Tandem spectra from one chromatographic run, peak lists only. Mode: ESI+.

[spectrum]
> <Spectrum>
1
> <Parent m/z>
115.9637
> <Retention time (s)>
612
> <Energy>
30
#M/Z	intensity
115.964	10
110.959	4
92.948	15
88.076	4
74.938	27
71.069	4
70.066	100

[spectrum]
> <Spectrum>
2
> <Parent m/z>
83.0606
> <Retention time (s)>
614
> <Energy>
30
#M/Z	intensity
83.061	11
69.081	24
63.964	5
56.050	100
55.055	11

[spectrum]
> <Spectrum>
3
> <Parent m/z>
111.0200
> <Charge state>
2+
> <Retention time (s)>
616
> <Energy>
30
#M/Z	intensity
138.979	3
135.970	4
133.974	12
117.959	6
116.972	9
115.964	23
108.517	6
106.015	9
100.510	5
99.512	16
98.007	23
97.512	3
97.010	91
89.002	25
88.004	100
78.999	4

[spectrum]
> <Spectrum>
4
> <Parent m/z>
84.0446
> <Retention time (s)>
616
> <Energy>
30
#M/Z	intensity
84.045	100
67.055	2
57.053	1
56.050	25
53.003	5

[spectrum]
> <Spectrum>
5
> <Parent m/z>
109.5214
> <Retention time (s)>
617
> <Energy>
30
#M/Z	intensity
97.010	17
96.009	18
88.004	19
87.004	100
86.007	4
77.999	9
67.055	4

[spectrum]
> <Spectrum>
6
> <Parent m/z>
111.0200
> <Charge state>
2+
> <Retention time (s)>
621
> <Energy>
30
#M/Z	intensity
138.979	3
135.970	4
133.974	13
117.959	7
116.972	10
115.964	25
108.518	5
107.012	3
106.015	9
100.510	7
99.512	19
98.007	24
97.512	4
97.010	100
89.002	27
88.506	3
88.004	99
87.506	3
78.999	5

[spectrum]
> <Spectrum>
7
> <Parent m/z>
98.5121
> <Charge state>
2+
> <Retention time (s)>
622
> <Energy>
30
#M/Z	intensity
100.076	5
87.004	4
81.070	100
79.055	28
71.050	4
70.066	9
68.512	3
57.935	3
57.034	4
55.055	14
53.039	5

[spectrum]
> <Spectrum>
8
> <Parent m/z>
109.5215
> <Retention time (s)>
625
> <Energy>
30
#M/Z	intensity
97.010	14
96.009	16
88.004	13
87.004	100
86.007	4
77.999	9

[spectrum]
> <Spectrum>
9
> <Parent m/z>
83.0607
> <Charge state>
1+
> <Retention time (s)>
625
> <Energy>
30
#M/Z	intensity
83.061	9
75.110	4
56.050	100
55.055	9
53.003	9

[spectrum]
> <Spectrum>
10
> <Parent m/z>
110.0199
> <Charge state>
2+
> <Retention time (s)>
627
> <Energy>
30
#M/Z	intensity
133.974	8
131.974	12
116.972	6
115.964	17
113.964	22
108.517	4
106.015	6
99.512	14
98.512	12
97.010	62
96.009	15
88.004	68
87.505	4
87.004	100
86.506	5
78.999	3
77.999	7

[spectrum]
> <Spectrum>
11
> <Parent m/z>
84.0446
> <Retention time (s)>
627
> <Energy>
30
#M/Z	intensity
84.045	100
67.055	1
56.050	25
53.003	4

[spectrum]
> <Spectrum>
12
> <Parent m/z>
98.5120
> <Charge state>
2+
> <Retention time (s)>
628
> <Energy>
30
#M/Z	intensity
100.076	4
81.070	100
79.055	25
71.050	5
70.066	10
67.631	4
57.034	4
55.055	11
53.039	4

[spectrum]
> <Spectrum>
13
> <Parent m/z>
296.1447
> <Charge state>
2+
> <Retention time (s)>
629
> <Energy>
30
#M/Z	intensity
330.039	70
312.028	46
284.636	15
275.632	33
274.011	16
273.005	15
256.002	100
252.955	19
240.099	29
184.072	20
165.523	18
156.518	19
136.061	15
109.101	22
104.107	19
95.086	41
86.097	16
85.101	34
83.086	19
81.070	21
71.086	50
57.070	58

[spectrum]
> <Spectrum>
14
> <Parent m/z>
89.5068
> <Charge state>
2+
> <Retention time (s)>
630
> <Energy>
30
#M/Z	intensity
154.990	7
131.974	52
115.964	7
113.963	68
108.958	14
98.512	17
97.010	4
96.009	14
91.054	9
88.004	3
87.004	74
86.506	9
84.003	6
77.999	6
74.998	8
72.938	14
72.081	100
72.045	44
70.065	7
61.029	47
55.055	3

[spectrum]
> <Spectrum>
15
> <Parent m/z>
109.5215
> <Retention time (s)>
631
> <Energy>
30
#M/Z	intensity
97.010	15
96.009	15
88.004	15
87.004	100
86.007	4
77.999	8

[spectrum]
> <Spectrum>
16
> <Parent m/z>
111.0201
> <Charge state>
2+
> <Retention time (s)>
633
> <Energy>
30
#M/Z	intensity
138.980	3
135.970	3
133.974	14
117.959	7
116.972	9
115.964	25
108.517	6
106.015	8
100.510	5
99.512	23
98.007	28
97.512	4
97.010	90
89.002	26
88.004	100
87.506	3
87.004	5
78.999	5

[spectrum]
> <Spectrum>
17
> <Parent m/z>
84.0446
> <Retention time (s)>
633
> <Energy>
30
#M/Z	intensity
84.045	100
67.055	2
56.050	27
53.003	5

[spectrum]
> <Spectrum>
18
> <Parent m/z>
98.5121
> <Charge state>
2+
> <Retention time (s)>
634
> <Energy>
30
#M/Z	intensity
100.076	3
96.841	7
87.004	3
81.070	100
79.055	24
71.050	3
70.066	8
57.034	5
55.055	13
53.039	5

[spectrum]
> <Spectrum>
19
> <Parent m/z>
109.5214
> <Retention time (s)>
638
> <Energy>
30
#M/Z	intensity
97.010	10
96.009	17
88.004	10
87.004	100
86.007	4
77.999	8

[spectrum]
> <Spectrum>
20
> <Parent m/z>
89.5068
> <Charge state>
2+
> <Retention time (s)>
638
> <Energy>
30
#M/Z	intensity
154.990	5
131.974	31
115.964	6
113.963	44
108.958	8
98.512	13
97.010	5
96.845	6
96.838	7
96.009	9
91.054	10
87.004	52
86.506	7
74.998	7
72.938	6
72.081	100
72.045	45
70.066	8
61.029	39

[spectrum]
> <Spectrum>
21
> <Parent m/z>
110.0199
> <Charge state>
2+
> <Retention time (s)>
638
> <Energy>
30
#M/Z	intensity
133.974	11
131.974	13
116.972	6
115.964	20
113.964	23
108.518	6
106.015	6
99.512	15
98.512	14
97.010	70
96.009	19
88.004	73
87.506	6
87.004	100
86.506	5
78.999	4
77.999	9

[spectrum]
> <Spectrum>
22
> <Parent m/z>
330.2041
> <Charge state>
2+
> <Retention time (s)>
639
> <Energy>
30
#M/Z	intensity
352.319	15
335.293	43
313.272	14
256.678	20
179.048	45
162.021	56
144.011	16
143.088	25
130.049	100
116.016	20
109.101	32
97.101	16
95.086	47
87.027	15
84.045	38
83.086	22
81.070	35
76.022	64
71.086	18
69.070	18
67.055	17
57.071	27

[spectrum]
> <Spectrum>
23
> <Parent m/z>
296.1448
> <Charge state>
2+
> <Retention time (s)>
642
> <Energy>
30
#M/Z	intensity
332.040	14
330.039	70
314.028	19
312.028	46
284.637	15
275.632	38
274.012	17
256.002	100
252.955	16
240.098	36
184.072	15
165.523	16
156.518	16
109.101	22
104.107	23
95.086	40
86.097	17
85.101	33
83.086	25
81.070	25
71.086	54
57.071	61

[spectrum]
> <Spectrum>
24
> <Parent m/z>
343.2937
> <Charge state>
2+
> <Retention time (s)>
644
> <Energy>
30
#M/Z	intensity
265.271	5
264.267	24
241.234	13
240.231	100
184.073	44
86.097	4

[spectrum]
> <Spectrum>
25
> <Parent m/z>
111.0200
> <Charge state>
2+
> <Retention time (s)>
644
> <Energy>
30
#M/Z	intensity
138.979	4
133.974	14
117.959	6
116.972	8
115.964	23
108.517	6
106.015	9
100.510	5
99.512	20
98.007	23
97.512	7
97.010	94
89.002	23
88.507	4
88.004	100
78.999	4

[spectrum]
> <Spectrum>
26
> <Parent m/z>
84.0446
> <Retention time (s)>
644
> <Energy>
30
#M/Z	intensity
84.045	100
56.050	25
53.003	4

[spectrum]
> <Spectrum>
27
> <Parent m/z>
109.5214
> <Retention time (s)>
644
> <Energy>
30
#M/Z	intensity
97.010	10
96.009	17
88.004	11
87.004	100
86.007	4
77.999	8

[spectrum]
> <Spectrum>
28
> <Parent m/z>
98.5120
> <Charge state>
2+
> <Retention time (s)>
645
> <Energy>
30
#M/Z	intensity
100.076	6
87.004	3
81.070	100
79.055	26
71.050	5
70.066	12
57.034	6
55.055	15
53.039	4

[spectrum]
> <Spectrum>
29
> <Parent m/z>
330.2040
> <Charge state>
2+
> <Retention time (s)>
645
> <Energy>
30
#M/Z	intensity
335.293	39
313.272	60
308.090	22
256.678	38
239.235	29
179.048	64
162.021	61
141.127	25
130.049	100
123.117	31
109.101	37
97.101	23
95.086	68
85.101	27
84.045	52
83.086	33
81.070	60
76.022	73
71.086	63
69.070	24
67.055	33
57.071	64

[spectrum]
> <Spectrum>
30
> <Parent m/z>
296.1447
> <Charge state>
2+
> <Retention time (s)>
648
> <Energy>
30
#M/Z	intensity
330.038	56
312.028	35
296.146	12
284.638	12
275.632	26
256.001	78
252.955	15
240.098	27
184.073	15
165.523	13
156.517	13
133.064	100
109.101	18
104.107	19
95.086	33
86.097	12
85.101	27
83.086	15
81.070	19
71.086	41
67.055	12
57.070	44

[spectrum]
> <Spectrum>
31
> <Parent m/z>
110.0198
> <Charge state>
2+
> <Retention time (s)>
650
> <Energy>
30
#M/Z	intensity
133.974	8
131.974	14
116.972	5
115.964	15
113.963	23
108.517	5
106.015	6
99.512	13
98.512	13
97.010	61
96.009	17
88.004	59
87.506	4
87.004	100
86.506	5
78.999	4
77.999	8

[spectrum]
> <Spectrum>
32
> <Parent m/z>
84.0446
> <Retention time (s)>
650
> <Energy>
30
#M/Z	intensity
84.045	100
67.055	1
57.034	1
56.050	25
53.003	3

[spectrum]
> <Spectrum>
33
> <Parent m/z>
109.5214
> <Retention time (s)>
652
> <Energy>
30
#M/Z	intensity
97.010	10
96.009	17
88.004	13
87.004	100
86.007	4
77.999	8

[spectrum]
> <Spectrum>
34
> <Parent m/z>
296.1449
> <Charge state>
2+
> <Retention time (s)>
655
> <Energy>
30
#M/Z	intensity
330.039	20
314.028	8
312.028	15
279.230	7
275.632	7
256.001	26
252.954	6
240.098	11
165.523	5
136.061	9
133.064	100
109.101	9
104.107	8
95.086	15
86.097	6
85.101	11
83.086	7
81.070	10
71.086	17
69.070	6
67.055	6
57.070	24

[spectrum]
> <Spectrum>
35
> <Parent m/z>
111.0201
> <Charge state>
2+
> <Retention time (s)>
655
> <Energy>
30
#M/Z	intensity
138.979	3
135.969	3
133.974	14
117.959	7
116.972	7
115.964	25
108.517	7
106.015	9
100.510	6
99.512	21
98.007	25
97.512	3
97.010	92
89.002	28
88.506	3
88.004	100
78.999	6

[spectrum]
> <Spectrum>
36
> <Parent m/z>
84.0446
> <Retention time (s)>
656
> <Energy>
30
#M/Z	intensity
84.045	100
67.055	2
56.050	29
53.003	5

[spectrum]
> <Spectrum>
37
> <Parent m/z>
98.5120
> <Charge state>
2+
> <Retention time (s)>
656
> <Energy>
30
#M/Z	intensity
116.995	3
100.076	8
83.013	3
81.070	100
79.055	25
71.050	5
70.066	13
57.034	6
55.055	14
53.039	5

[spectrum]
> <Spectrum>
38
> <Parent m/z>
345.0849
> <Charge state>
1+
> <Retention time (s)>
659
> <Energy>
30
#M/Z	intensity
345.085	100
301.096	1
184.073	1

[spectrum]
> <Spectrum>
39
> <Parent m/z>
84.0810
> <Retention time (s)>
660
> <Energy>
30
#M/Z	intensity
84.081	22
77.884	3
69.011	4
56.050	100
53.003	19

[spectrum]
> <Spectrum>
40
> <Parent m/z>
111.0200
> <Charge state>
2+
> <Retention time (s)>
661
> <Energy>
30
#M/Z	intensity
133.974	13
117.959	6
116.972	6
115.964	25
108.517	6
106.015	8
100.510	5
99.512	23
98.007	19
97.512	4
97.010	90
89.002	23
88.506	4
88.004	100
87.506	4
87.004	3
78.999	4

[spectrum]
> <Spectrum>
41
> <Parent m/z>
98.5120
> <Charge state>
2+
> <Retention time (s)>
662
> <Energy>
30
#M/Z	intensity
100.076	8
100.040	3
96.839	6
83.013	4
81.070	100
79.055	27
71.049	4
70.066	19
57.935	3
57.034	5
55.055	16
55.018	3
53.039	5

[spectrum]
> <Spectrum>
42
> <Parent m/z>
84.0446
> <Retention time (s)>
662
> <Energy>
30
#M/Z	intensity
84.045	100
56.050	27
53.003	5

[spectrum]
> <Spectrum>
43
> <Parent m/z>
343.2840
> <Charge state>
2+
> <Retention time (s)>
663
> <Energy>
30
#M/Z	intensity
265.271	10
264.267	50
262.251	3
256.262	4
185.076	6
184.073	100
124.999	4
86.097	9
71.086	4
57.070	7

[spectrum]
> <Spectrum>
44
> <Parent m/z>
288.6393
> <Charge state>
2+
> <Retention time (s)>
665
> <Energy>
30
#M/Z	intensity
355.191	31
337.181	21
330.039	17
312.028	33
288.640	94
279.635	12
256.002	53
252.954	13
240.098	100
184.073	30
181.025	11
165.523	14
156.518	11
125.000	11
109.101	11
104.107	21
95.086	18
86.097	27
83.086	18
81.070	16
69.070	22
67.055	14

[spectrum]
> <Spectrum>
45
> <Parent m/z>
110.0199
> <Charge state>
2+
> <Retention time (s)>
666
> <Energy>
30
#M/Z	intensity
133.974	9
131.974	13
116.972	7
115.964	20
113.964	22
108.518	6
106.015	6
99.512	20
98.512	14
97.010	73
96.009	15
95.511	3
88.004	82
87.506	5
87.004	100
86.506	7
78.999	4
77.999	8
69.082	3

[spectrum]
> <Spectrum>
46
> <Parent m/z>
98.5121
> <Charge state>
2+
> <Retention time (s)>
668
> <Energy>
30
#M/Z	intensity
100.076	7
96.842	6
81.070	100
79.055	27
71.049	5
70.066	14
67.592	5
67.587	7
57.935	4
57.034	4
55.055	15
53.039	5

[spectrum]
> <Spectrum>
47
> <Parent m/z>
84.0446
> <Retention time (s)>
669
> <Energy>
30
#M/Z	intensity
84.045	100
67.055	1
56.050	22
53.003	5

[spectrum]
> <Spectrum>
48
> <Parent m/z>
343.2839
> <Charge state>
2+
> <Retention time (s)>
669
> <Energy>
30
#M/Z	intensity
284.293	5
265.271	10
264.267	50
262.251	3
256.262	3
185.076	6
184.073	100
124.999	4
86.097	8
71.086	4
57.070	5

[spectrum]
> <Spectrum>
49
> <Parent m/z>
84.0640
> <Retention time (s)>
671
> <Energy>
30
#M/Z	intensity
67.055	5
56.050	100
53.998	3
53.003	17

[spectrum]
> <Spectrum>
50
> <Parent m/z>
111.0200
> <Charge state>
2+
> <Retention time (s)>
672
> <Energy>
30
#M/Z	intensity
138.980	3
135.969	3
133.974	13
117.960	6
116.972	7
115.964	24
108.517	8
106.015	8
100.510	6
99.512	21
98.007	24
97.512	4
97.010	89
89.002	26
88.004	100
78.999	5

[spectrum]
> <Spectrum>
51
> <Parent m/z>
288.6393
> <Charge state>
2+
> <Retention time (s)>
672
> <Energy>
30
#M/Z	intensity
355.191	24
337.181	22
335.165	11
330.039	17
312.028	34
288.640	100
256.002	50
252.955	14
240.098	92
184.073	34
181.025	11
165.523	11
124.999	10
121.101	12
104.107	25
97.101	10
95.086	20
86.097	28
83.086	18
81.070	16
69.070	21
67.055	14

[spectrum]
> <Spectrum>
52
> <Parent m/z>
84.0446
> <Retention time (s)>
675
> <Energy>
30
#M/Z	intensity
84.045	100
67.055	2
56.050	25
53.003	5

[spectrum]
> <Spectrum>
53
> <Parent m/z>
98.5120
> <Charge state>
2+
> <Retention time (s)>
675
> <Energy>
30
#M/Z	intensity
100.076	5
81.070	100
79.055	22
71.050	3
70.066	8
57.034	5
55.055	15
53.039	4

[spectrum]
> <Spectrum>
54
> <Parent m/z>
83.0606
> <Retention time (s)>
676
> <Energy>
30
#M/Z	intensity
83.061	21
56.050	100
53.003	28

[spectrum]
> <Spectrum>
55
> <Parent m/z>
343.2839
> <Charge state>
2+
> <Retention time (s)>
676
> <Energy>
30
#M/Z	intensity
265.271	10
264.267	51
263.255	3
262.252	4
256.262	4
185.076	6
184.073	100
124.999	4
86.097	9
71.086	4
57.070	6

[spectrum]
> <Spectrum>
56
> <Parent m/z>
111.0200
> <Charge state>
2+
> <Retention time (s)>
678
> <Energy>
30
#M/Z	intensity
138.980	3
135.970	4
133.974	15
117.959	8
116.972	8
115.964	27
108.517	7
106.015	10
100.510	6
99.512	27
98.007	27
97.010	96
89.002	31
88.506	3
88.004	100
87.506	3
87.004	4
78.999	4

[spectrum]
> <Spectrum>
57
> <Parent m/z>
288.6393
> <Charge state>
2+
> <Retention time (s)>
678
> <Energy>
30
#M/Z	intensity
355.191	28
337.181	21
335.165	14
330.038	14
312.028	33
288.640	87
279.634	14
256.002	54
252.955	11
240.098	100
184.072	35
181.025	11
165.523	17
124.999	11
121.101	12
104.107	25
95.086	21
86.097	28
83.086	18
81.070	19
69.070	22
67.055	15

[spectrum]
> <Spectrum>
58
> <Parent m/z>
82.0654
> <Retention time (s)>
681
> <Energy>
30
#M/Z	intensity
82.065	41
57.078	20
55.055	95
53.003	100

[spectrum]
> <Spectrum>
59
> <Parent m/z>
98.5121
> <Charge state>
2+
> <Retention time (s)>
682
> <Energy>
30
#M/Z	intensity
100.076	3
87.004	4
81.070	100
79.055	23
71.049	3
70.066	10
68.379	4
57.034	3
55.055	12
53.039	3

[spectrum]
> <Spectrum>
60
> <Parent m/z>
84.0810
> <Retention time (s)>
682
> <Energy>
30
#M/Z	intensity
84.081	22
56.050	100
53.003	11

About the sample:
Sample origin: Homo sapiens
Sample: treatment: nicotinamide 10 mM for 6 h, then pyruvate deprivation; strain: RKO; genotype: SIRT3 knockdown (shSIRT3); method: positive mode, HSS T3 reversed phase; material: colorectal cancer cells; time: 72 h pyruvate deprivation
Dataset: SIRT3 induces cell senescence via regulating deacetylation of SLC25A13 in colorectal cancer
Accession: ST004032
